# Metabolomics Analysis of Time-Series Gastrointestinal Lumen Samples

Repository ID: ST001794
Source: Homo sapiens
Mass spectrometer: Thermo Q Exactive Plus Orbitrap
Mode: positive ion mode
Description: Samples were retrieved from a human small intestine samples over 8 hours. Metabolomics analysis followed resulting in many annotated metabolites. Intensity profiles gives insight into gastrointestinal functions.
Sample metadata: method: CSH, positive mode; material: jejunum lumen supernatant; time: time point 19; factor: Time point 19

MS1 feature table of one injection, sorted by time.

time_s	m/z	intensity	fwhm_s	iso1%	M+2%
423	596.600	2.9e5	4	36	-
423	378.299	9.7e4	3	-	-
423	750.561	8.9e4	9	-	-
423	666.839	8.5e4	2	-	-
423	529.463	8.2e4	3	-	-
423	410.858	1.7e5	18	-	-
423	180.103	1.4e5	6	-	-
423	209.202	1.3e5	3	-	-
423	140.998	1.1e5	12	-	-
423	125.987	1.1e5	3	-	-
423	161.008	8.6e4	3	-	-
423	492.887	8.3e4	4	-	-
424	638.575	3.0e5	5	-	-
424	592.833	9.3e4	2	-	-
424	196.157	8.4e4	9	-	-
425	659.504	2.6e5	5	49	-
425	566.592	2.4e5	5	-	-
425	198.197	1.3e5	9	-	-
425	213.229	1.3e5	6	-	-
425	666.605	8.7e4	4	-	-
425	239.150	8.4e4	9	-	-
426	214.071	3.5e5	11	-	-
426	570.544	2.9e5	5	39	-
426	592.526	1.2e5	5	29	-
426	214.110	3.3e5	8	-	-
426	639.578	1.7e5	4	-	-
426	436.329	1.6e5	6	-	-
426	156.139	8.4e4	12	-	-
427	220.169	8.4e4	8	-	-
427	214.143	2.5e5	5	-	-
427	593.620	1.2e5	4	-	-
427	160.032	9.8e4	3	-	-
428	283.265	2.4e5	5	-	-
428	214.064	1.1e5	3	-	-
428	708.516	8.4e4	4	-	-
428	602.862	1.3e5	2	-	-
428	158.020	1.2e5	7	-	-
428	456.858	1.3e5	2	-	-
429	447.906	9.5e4	2	-	-
430	339.347	1.1e5	4	-	-
